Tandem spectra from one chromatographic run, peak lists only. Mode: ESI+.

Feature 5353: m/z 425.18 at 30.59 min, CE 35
381.30: 100; 289.11: 31; 245.10: 16; 287.15: 8; 339.30: 6; 243.10: 4

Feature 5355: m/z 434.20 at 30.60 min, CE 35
399.09: 100; 353.31: 34; 371.30: 32; 381.13: 20; 277.06: 14; 169.16: 14; 389.07: 14; 416.16: 14
249.16: 10; 370.25: 9; 230.92: 8; 416.84: 7; 425.21: 5; 151.07: 5; 352.29: 4; 259.25: 4
295.16: 4; 417.60: 3; 362.89: 3; 387.50: 3

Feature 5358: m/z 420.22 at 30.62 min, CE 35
284.09: 100; 248.89: 97; 137.07: 88; 357.28: 24; 231.17: 20; 230.53: 12; 154.02: 12; 127.00: 10
401.24: 9; 385.21: 6; 367.17: 6; 355.11: 5; 145.00: 5; 356.13: 4; 349.21: 4; 410.06: 4
285.13: 4; 403.26: 4; 138.17: 4; 402.29: 4; 266.13: 4; 245.13: 4

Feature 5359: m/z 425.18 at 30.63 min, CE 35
381.29: 100; 289.16: 30; 245.14: 14; 287.15: 8; 339.29: 4; 243.16: 4

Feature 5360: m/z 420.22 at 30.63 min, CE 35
285.19: 100; 248.99: 76; 137.07: 71; 138.16: 67; 284.16: 56; 250.05: 51; 403.14: 28; 232.05: 25
230.96: 23; 358.30: 18; 248.36: 14; 155.16: 12; 127.07: 11; 317.28: 10; 357.26: 9; 153.89: 8
368.21: 7; 385.41: 6; 386.26: 6; 349.72: 6; 246.26: 6; 389.04: 6

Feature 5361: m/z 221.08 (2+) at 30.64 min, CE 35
304.90: 100; 81.02: 55; 245.04: 34; 137.01: 28; 203.16: 28; 286.88: 12; 322.84: 12; 95.08: 9
175.16: 8; 200.31: 6; 178.05: 5; 177.17: 5; 179.12: 5; 161.14: 4; 185.17: 4; 199.18: 4
208.80: 4; 163.15: 3; 227.00: 3

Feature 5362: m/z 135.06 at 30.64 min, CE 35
88.99: 100; 117.00: 12; 87.97: 7; 107.06: 6

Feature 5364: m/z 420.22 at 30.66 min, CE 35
284.13: 100; 137.19: 86; 249.13: 69; 357.23: 33; 231.02: 31; 248.52: 26; 154.00: 12; 356.40: 11
355.20: 11; 126.98: 8; 385.24: 7; 401.12: 7; 367.31: 5; 402.22: 5; 339.44: 5; 266.20: 5
337.34: 5; 349.28: 5; 338.46: 4; 403.32: 4; 145.03: 4; 375.21: 3

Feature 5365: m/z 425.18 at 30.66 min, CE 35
381.31: 100; 289.17: 35; 245.20: 16; 287.16: 9; 243.22: 7; 339.36: 5; 407.45: 3; 363.41: 3

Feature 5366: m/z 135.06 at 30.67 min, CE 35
88.95: 100; 116.97: 12; 88.03: 6; 107.03: 5

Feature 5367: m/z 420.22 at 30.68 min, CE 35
137.07: 100; 284.00: 96; 403.23: 86; 285.16: 84; 138.14: 83; 248.89: 78; 250.02: 77; 358.36: 38
230.88: 30; 412.11: 25; 155.07: 22; 232.01: 19; 340.32: 19; 127.04: 18; 368.07: 17; 391.08: 13
153.97: 13; 349.99: 13; 363.45: 12; 267.18: 12; 375.24: 11; 357.30: 11

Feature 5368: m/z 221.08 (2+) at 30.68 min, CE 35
304.99: 100; 203.18: 62; 81.04: 55; 244.95: 32; 137.11: 30; 175.17: 20; 287.04: 16; 322.74: 13
200.06: 12; 177.22: 11; 95.06: 10; 178.28: 9; 179.19: 9; 90.98: 9; 161.16: 8; 208.74: 7
204.22: 7; 185.12: 7; 193.20: 7; 192.57: 5; 163.10: 5; 207.46: 5

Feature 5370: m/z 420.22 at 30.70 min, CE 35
284.13: 100; 248.91: 93; 137.09: 92; 357.27: 90; 230.92: 34; 401.18: 26; 356.19: 23; 154.04: 14
403.25: 14; 375.16: 14; 355.14: 13; 339.33: 11; 402.22: 10; 384.99: 10; 338.30: 9; 367.20: 8
374.23: 7; 337.31: 7; 213.13: 5; 400.55: 5; 127.01: 5; 358.42: 5

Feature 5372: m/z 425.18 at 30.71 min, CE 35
381.27: 100; 289.13: 35; 245.16: 17; 407.27: 11; 287.12: 10; 339.33: 8; 243.06: 4; 406.37: 4
363.32: 3; 227.13: 3

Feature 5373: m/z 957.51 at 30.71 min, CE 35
941.09: 100; 911.55: 96; 811.03: 83; 941.74: 57; 939.39: 55; 935.20: 51; 754.29: 46; 773.57: 44
784.16: 44; 720.80: 44; 733.72: 37; 925.78: 37; 755.80: 32; 925.11: 32; 685.41: 31; 804.49: 31
831.42: 30; 691.45: 29; 654.79: 29; 897.56: 28; 910.84: 27; 455.30: 26

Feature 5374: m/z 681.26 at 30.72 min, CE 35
557.19: 100; 649.17: 91; 648.53: 25; 558.21: 11; 663.15: 8; 617.15: 6; 630.99: 3

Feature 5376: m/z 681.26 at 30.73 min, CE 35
557.27: 100; 649.10: 80; 648.09: 42; 556.47: 37; 647.14: 8; 555.72: 7; 558.30: 4; 617.17: 3

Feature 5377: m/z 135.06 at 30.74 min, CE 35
88.98: 100; 117.08: 11; 87.95: 6; 107.04: 6

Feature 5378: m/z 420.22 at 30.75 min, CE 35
357.25: 100; 284.15: 55; 137.19: 51; 248.98: 49; 339.33: 23; 231.16: 18; 402.09: 16; 356.54: 12
375.24: 12; 403.19: 8; 230.42: 7; 126.95: 7; 410.87: 5; 411.63: 5; 154.14: 5; 145.00: 5
349.25: 4; 263.37: 4; 378.22: 4; 374.48: 3; 338.55: 3

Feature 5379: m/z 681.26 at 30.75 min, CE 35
558.22: 100; 650.27: 78; 557.34: 29; 649.49: 24; 663.42: 6; 638.38: 4; 559.27: 4

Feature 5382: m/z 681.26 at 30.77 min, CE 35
557.22: 100; 649.09: 69; 648.06: 45; 556.22: 30; 558.29: 4

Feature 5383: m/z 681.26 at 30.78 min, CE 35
558.23: 100; 650.12: 90; 557.16: 31; 649.44: 17; 664.22: 11; 618.61: 5; 638.27: 4

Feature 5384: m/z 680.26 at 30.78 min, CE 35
648.02: 100; 556.26: 57; 557.36: 30; 661.60: 9; 662.43: 5; 538.37: 4; 555.06: 3

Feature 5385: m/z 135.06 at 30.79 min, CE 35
88.89: 100; 117.03: 12; 107.06: 4

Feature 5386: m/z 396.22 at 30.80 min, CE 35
248.96: 100; 378.76: 42; 231.10: 16; 145.10: 7; 377.24: 5; 127.07: 4; 377.90: 3

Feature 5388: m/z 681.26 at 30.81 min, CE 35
557.26: 100; 649.19: 63; 648.38: 43; 556.22: 28; 647.58: 12; 558.25: 5

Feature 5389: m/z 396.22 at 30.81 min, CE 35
249.01: 100; 378.64: 47; 231.12: 17; 377.48: 7; 144.94: 6; 127.05: 4

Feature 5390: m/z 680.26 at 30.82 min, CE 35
648.11: 100; 556.27: 70; 557.23: 43; 647.44: 17; 662.24: 7; 661.35: 7; 616.06: 7; 555.41: 5
538.53: 4

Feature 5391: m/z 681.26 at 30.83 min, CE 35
558.30: 100; 650.10: 91; 557.16: 24; 664.17: 9; 637.59: 4; 559.27: 3

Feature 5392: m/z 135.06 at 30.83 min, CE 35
89.01: 100; 116.99: 13; 88.02: 7; 107.11: 4

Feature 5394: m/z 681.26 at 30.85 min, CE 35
557.25: 100; 649.18: 59; 648.37: 44; 556.17: 29; 647.58: 13; 558.28: 4

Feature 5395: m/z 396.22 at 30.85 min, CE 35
248.96: 100; 378.75: 42; 231.05: 15; 377.37: 8; 144.99: 6; 127.06: 3; 378.07: 3

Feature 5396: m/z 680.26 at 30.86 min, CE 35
648.04: 100; 556.20: 66; 557.17: 36; 662.15: 7; 661.33: 6; 477.32: 4; 616.42: 4; 615.44: 3
478.40: 3

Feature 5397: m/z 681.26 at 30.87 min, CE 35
650.03: 100; 558.27: 76; 557.34: 35; 664.13: 16; 617.93: 8; 638.82: 6; 632.09: 6; 637.81: 6
663.48: 5; 623.06: 3; 381.36: 3; 559.40: 3; 592.74: 3; 640.23: 3

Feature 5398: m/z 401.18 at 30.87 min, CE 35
357.31: 100; 297.31: 35; 271.21: 19; 383.31: 18; 315.31: 18; 382.38: 8; 227.04: 7; 337.25: 7
355.11: 7; 313.31: 6; 265.01: 5; 229.11: 5; 339.19: 5; 338.08: 3

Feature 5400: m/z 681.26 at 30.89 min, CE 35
557.27: 100; 649.13: 75; 556.46: 45; 648.24: 45; 647.47: 16; 558.26: 6; 617.24: 4; 477.30: 3

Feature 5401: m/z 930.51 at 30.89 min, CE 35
646.40: 100; 457.31: 58; 603.27: 45; 645.27: 38; 663.43: 38; 439.44: 37; 649.24: 28; 780.75: 27
912.64: 25; 911.84: 24; 648.64: 24; 647.20: 23; 503.31: 23; 552.74: 22; 567.21: 18; 664.46: 17
631.49: 16; 612.74: 14; 763.44: 14; 885.39: 12; 744.99: 12; 886.44: 11

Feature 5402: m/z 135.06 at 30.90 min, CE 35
88.96: 100; 117.02: 11; 88.13: 7; 107.01: 4

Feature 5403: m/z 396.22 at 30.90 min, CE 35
248.97: 100; 378.68: 48; 231.12: 17; 377.33: 8; 145.06: 6

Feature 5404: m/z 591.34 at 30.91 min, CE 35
573.04: 100; 547.36: 28; 545.02: 14; 555.12: 11; 560.18: 10; 437.21: 8; 341.10: 8; 489.24: 7
419.39: 7; 519.13: 6; 554.47: 6; 573.92: 6; 567.62: 6; 524.24: 6; 401.39: 6; 191.34: 5
546.67: 5; 251.28: 5; 525.55: 5; 557.33: 5; 459.22: 5; 368.40: 5

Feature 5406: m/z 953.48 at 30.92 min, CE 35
755.19: 100; 597.11: 55; 453.28: 19; 772.98: 19; 615.24: 13; 579.24: 12; 435.34: 11; 611.26: 10
791.05: 4

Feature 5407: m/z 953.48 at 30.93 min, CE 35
756.18: 100; 598.18: 70; 597.14: 46; 436.27: 36; 755.21: 32; 454.32: 28; 580.42: 26; 435.16: 24
936.40: 24; 453.34: 23; 774.12: 23; 567.47: 19; 616.13: 15; 612.42: 12; 568.21: 9; 579.06: 9
615.35: 8; 827.90: 8; 774.73: 7; 481.27: 7; 394.26: 6; 777.40: 6

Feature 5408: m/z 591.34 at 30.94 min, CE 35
573.04: 100; 547.41: 30; 536.92: 19; 383.29: 16; 545.02: 9; 209.17: 8; 574.01: 7; 555.08: 7
549.49: 7; 373.24: 6; 519.33: 6; 326.26: 5; 505.30: 4; 509.01: 4; 537.55: 4; 447.31: 4
581.85: 4; 545.79: 4; 487.34: 4; 393.71: 3; 431.47: 3; 401.40: 3

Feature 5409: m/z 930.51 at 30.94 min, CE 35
646.36: 100; 602.99: 47; 645.24: 47; 886.39: 41; 649.31: 37; 647.22: 28; 567.41: 23; 876.53: 22
457.33: 20; 866.97: 20; 438.84: 17; 470.47: 15; 631.51: 15; 663.91: 15; 407.33: 13; 727.09: 13
485.40: 12; 665.02: 11; 894.09: 11; 451.81: 11; 798.60: 10; 383.44: 10

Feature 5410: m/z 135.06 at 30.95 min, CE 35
89.01: 100; 116.90: 13; 88.14: 8; 107.08: 4

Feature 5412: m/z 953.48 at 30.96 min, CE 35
755.18: 100; 597.10: 56; 453.26: 21; 772.98: 20; 579.16: 15; 435.33: 12; 615.22: 12; 611.35: 9
791.08: 5

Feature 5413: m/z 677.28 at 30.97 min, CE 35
554.27: 100; 501.15: 36; 553.29: 33; 539.34: 25; 645.44: 17; 522.29: 15; 659.34: 12; 500.49: 11
235.05: 10; 658.46: 10; 644.81: 8; 253.10: 8; 483.09: 7; 643.99: 6; 217.14: 6; 617.33: 6
252.18: 5; 345.24: 5; 552.17: 5; 216.44: 4; 632.57: 4; 627.32: 4

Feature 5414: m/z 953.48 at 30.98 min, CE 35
756.27: 100; 598.18: 49; 755.23: 41; 454.40: 30; 597.08: 30; 453.33: 23; 580.25: 21; 567.39: 13
773.83: 11; 615.72: 9; 435.67: 9; 455.38: 8; 612.20: 8; 568.31: 8; 774.49: 7; 907.99: 6
566.08: 6; 772.76: 5; 423.38: 5; 768.73: 5; 579.08: 5; 892.31: 5

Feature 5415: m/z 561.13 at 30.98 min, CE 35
313.10: 100; 295.17: 69; 543.13: 28; 355.11: 11; 285.08: 7; 257.27: 6; 315.27: 5; 525.16: 3

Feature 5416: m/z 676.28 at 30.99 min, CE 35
553.27: 100; 500.08: 57; 554.31: 48; 657.67: 46; 644.28: 38; 658.49: 29; 631.53: 27; 234.20: 25
252.05: 22; 552.34: 20; 538.34: 20; 216.15: 18; 539.23: 18; 482.11: 14; 522.14: 14; 473.34: 10
409.41: 9; 428.42: 9; 614.24: 9; 427.73: 8; 646.23: 8; 375.65: 7

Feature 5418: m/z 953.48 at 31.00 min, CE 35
755.17: 100; 597.10: 60; 453.26: 23; 435.35: 14; 611.30: 12; 615.29: 12; 579.30: 12; 772.73: 10
773.34: 9; 567.37: 4; 790.85: 3; 471.25: 3; 407.44: 3

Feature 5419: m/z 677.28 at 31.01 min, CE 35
554.30: 100; 501.22: 72; 553.41: 45; 645.29: 29; 539.30: 25; 659.27: 24; 658.20: 15; 217.23: 13
500.08: 13; 522.37: 11; 252.79: 10; 633.27: 9; 235.11: 9; 552.65: 8; 483.32: 8; 591.42: 8
644.25: 7; 345.29: 7; 460.32: 6; 216.44: 6; 555.03: 5; 648.87: 5

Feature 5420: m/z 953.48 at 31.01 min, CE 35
756.30: 100; 755.18: 83; 597.15: 59; 598.25: 52; 453.28: 39; 454.38: 26; 435.37: 18; 579.31: 14
580.20: 14; 612.36: 14; 436.56: 13; 616.15: 12; 773.96: 10; 772.88: 10; 611.40: 6; 408.49: 6
831.23: 5; 866.35: 5; 568.34: 4; 424.36: 4; 389.57: 4; 615.26: 4

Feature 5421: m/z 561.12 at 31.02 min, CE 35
313.16: 100; 295.13: 66; 543.16: 36; 355.21: 10; 285.09: 9; 257.12: 6; 315.23: 4; 525.25: 3

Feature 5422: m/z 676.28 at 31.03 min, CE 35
500.02: 100; 658.32: 89; 553.16: 78; 554.25: 69; 657.50: 44; 538.35: 32; 552.32: 31; 234.18: 30
482.22: 28; 632.32: 25; 216.13: 24; 643.09: 24; 631.55: 22; 252.24: 20; 343.62: 15; 387.38: 12
644.09: 12; 539.38: 12; 375.27: 11; 630.51: 11; 273.23: 10; 522.62: 10

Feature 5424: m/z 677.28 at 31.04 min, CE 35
501.10: 100; 500.14: 74; 217.17: 16; 252.01: 15; 235.13: 15; 252.99: 14; 216.23: 14; 234.09: 13
659.19: 11; 483.27: 8; 554.18: 8; 482.23: 7; 465.12: 5; 658.20: 5; 464.03: 5; 587.00: 4
553.28: 3; 585.93: 3

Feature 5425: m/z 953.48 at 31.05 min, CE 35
755.24: 100; 597.21: 67; 453.31: 28; 579.19: 21; 435.44: 14; 611.28: 13; 567.36: 12; 864.27: 11
615.15: 11; 772.95: 10; 865.29: 6; 544.25: 6; 407.36: 5; 821.30: 5; 626.14: 5; 909.06: 4
822.40: 4; 625.13: 3

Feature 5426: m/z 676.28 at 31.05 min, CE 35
553.23: 100; 658.34: 82; 500.33: 62; 554.44: 53; 644.24: 39; 585.94: 29; 657.33: 26; 373.32: 25
216.04: 24; 631.58: 21; 552.28: 20; 499.67: 19; 538.24: 19; 577.54: 18; 234.06: 17; 612.36: 16
560.49: 14; 391.44: 14; 632.52: 14; 550.52: 13; 394.15: 12; 619.66: 11

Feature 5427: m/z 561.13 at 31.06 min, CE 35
313.15: 100; 295.10: 59; 543.16: 34; 355.26: 10; 285.29: 7; 257.33: 6; 525.14: 4

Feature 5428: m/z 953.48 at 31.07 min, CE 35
756.33: 100; 598.19: 49; 755.11: 40; 453.29: 27; 596.92: 21; 454.33: 17; 612.37: 12; 866.47: 12
435.34: 10; 568.31: 7; 865.73: 7; 792.46: 7; 616.24: 7; 764.47: 7; 611.34: 6; 936.54: 6
896.49: 6; 580.30: 6; 561.64: 5; 922.32: 5; 630.39: 5; 546.53: 5

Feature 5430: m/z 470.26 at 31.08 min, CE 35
362.77: 100; 327.06: 24; 249.03: 22; 231.01: 17; 303.32: 16; 304.04: 16; 345.01: 16; 248.28: 8
309.25: 4; 283.23: 3

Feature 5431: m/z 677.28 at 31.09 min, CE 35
645.35: 100; 659.11: 94; 501.04: 77; 554.21: 54; 553.41: 34; 535.60: 21; 644.58: 19; 633.25: 17
539.35: 16; 631.15: 12; 217.13: 11; 545.36: 11; 483.25: 11; 554.98: 10; 627.26: 10; 600.66: 10
641.30: 10; 555.72: 9; 659.74: 9; 429.46: 9; 313.20: 8; 287.39: 7

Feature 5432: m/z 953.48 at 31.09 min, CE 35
755.22: 100; 597.10: 53; 453.39: 32; 865.29: 27; 435.42: 23; 579.25: 22; 614.98: 21; 611.34: 16
822.22: 14; 754.60: 14; 545.39: 12; 773.30: 11; 895.49: 7; 471.23: 7; 567.32: 6; 791.32: 6
626.41: 6; 909.82: 5; 544.28: 5; 759.35: 4; 763.38: 4; 419.19: 3

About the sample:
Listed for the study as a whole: Medicago truncatula, blank sample
Instrument: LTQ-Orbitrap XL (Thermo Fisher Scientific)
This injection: treatment: 15N-labeled; cultivar: Jemalong A17; organism: Medicago truncatula
Study: Medicago truncatula shoot metabolite analysis using stable isotopes
